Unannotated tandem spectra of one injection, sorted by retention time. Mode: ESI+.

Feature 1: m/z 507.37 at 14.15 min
# Mass;int
333.2832;4
377.2890;5
379.2484;7
403.2327;6
405.3143;5
419.2000;8
431.3062;10
433.2356;21
443.2714;4
445.2121;16
446.7533;4
447.4043;28
457.3285;4
461.4946;4
463.4163;33
471.3446;8
475.2427;100
476.3259;4
477.3231;6
479.1105;4
488.7809;5
489.3941;59

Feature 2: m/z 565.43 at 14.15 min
# Mass;int
391.3040;5
437.3435;9
461.3472;7
463.3739;6
475.4446;7
477.3980;12
489.3038;10
491.3682;19
501.4022;5
503.3072;18
505.2225;30
506.3094;7
515.3887;6
519.3554;6
521.3002;35
529.4752;9
533.3098;100
534.2877;9
535.4700;7
537.3791;4
547.2789;62
548.3867;5

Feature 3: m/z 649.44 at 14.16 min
# Mass;int
521.3838;13
545.3940;5
561.3801;7
573.3759;9
575.3906;14
586.8062;5
587.4658;14
588.5940;7
589.3808;21
591.4120;5
599.4231;7
604.6180;9
605.4970;33
606.4449;6
613.3951;12
616.5436;27
617.3754;100
618.3860;14
619.4638;7
630.6426;23
631.4141;62
632.4681;10

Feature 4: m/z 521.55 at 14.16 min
# Mass;int
393.2932;8
417.3709;5
433.2937;6
445.3250;9
447.3068;15
448.3477;5
459.2281;18
460.3936;6
461.2740;24
462.2680;5
471.2809;6
475.2081;6
477.2816;35
478.4000;6
485.2964;9
489.2367;100
490.2538;24
491.3735;5
493.3533;6
503.2797;64
504.3241;14
505.4825;5

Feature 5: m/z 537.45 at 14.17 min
# Mass;int
391.2791;4
405.3523;5
409.2991;6
419.3110;4
433.3401;5
435.3506;5
447.3622;4
449.1955;10
461.3382;9
463.2399;15
475.4025;14
477.2443;29
479.3593;4
487.3682;4
491.3613;5
493.3440;27
501.3128;10
505.2664;100
506.3242;5
507.3587;9
519.2953;56
520.2610;7

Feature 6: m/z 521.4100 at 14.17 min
# Mass;int
347.3611;4
389.3898;4
393.3526;8
417.1846;8
419.3088;5
433.2971;9
445.1781;10
447.3044;17
457.3854;4
459.2923;16
461.2828;24
462.3019;7
471.2531;6
477.3407;33
478.3378;5
485.3988;9
489.3087;100
490.3319;13
491.4322;5
493.3082;5
503.2993;62
504.2817;9

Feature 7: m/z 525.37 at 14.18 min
# Mass;int
321.2064;4
394.9530;4
419.3484;4
423.3220;5
437.2504;10
449.3604;9
450.4483;4
451.3132;25
463.3990;14
465.1689;33
466.4239;5
467.3034;4
475.3393;6
479.2614;7
481.2563;23
489.2991;9
493.3826;100
494.3856;8
495.4345;6
497.3677;6
507.2938;65
508.4474;8

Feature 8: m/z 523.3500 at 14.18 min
# Mass;int
391.2310;5
395.3358;7
419.3802;8
421.2737;7
433.2808;5
434.4092;18
435.3887;14
447.2365;10
449.2924;21
461.2629;17
463.2587;41
477.3912;5
479.2565;40
486.6895;6
487.4326;11
490.6526;18
491.3346;100
492.3923;5
493.3786;7
495.3702;6
504.5272;33
505.3452;68

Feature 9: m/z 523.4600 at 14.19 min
# Mass;int
395.3082;6
405.2456;4
419.1254;5
421.3217;5
433.3523;4
434.4527;6
435.3619;14
447.3204;8
449.3052;16
461.3519;12
463.2603;27
464.3853;6
477.3035;4
478.6655;4
479.3445;27
487.4234;9
491.2717;100
492.2720;11
493.3991;6
504.7301;10
505.3441;52
506.3372;5

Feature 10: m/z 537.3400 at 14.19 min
# Mass;int
363.2974;6
391.2455;8
405.2433;7
409.3015;7
419.3399;6
421.3250;7
433.2795;9
449.4606;7
461.4380;9
463.2174;29
475.3331;21
477.3135;45
487.3659;6
491.3467;7
493.2663;37
501.4294;9
504.5872;13
505.3132;100
507.3895;8
509.2271;8
518.6805;21
519.4044;63

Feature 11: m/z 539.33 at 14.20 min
# Mass;int
409.2029;4
411.3600;4
421.3476;5
423.3548;4
435.1811;10
437.3454;4
449.4102;5
451.2709;9
463.4021;6
465.3766;21
477.2552;12
479.3076;35
489.3480;8
493.3998;4
495.3155;26
503.3045;10
507.2668;100
509.3842;5
511.3858;5
520.6968;9
521.4301;47
522.6733;4

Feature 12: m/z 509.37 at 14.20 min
# Mass;int
363.2390;6
377.2483;6
381.3405;5
391.2561;5
393.3274;4
405.2973;4
407.2747;5
419.2642;5
421.3225;14
433.2581;7
435.2877;18
445.3677;4
447.2410;14
449.2966;35
459.1935;8
463.3588;6
465.2717;28
473.3210;7
477.2867;100
479.4329;6
490.6744;5
491.3146;53

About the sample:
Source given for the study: uncultured eukaryote
MS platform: LTQ XL
Preparation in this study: Seawater dissolved organic matter extracted on PPL resin, eluted with methanol; LTQ XL mass spectrometry.
Study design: Solid-phase extracts of marine dissolved organic matter from seawater collected at a pier were analysed by mass spectrometry. The runs are test injections of the extracts plus a methanol blank, with no experimental comparison.
Extract: PPL resin solid-phase extraction, methanol eluate
Material: marine dissolved organic matter from seawater
Method: LTQ XL
Setting: pier seawater
Study: SIO Pierwater Marine DOM extract by PPL Resin
Accession: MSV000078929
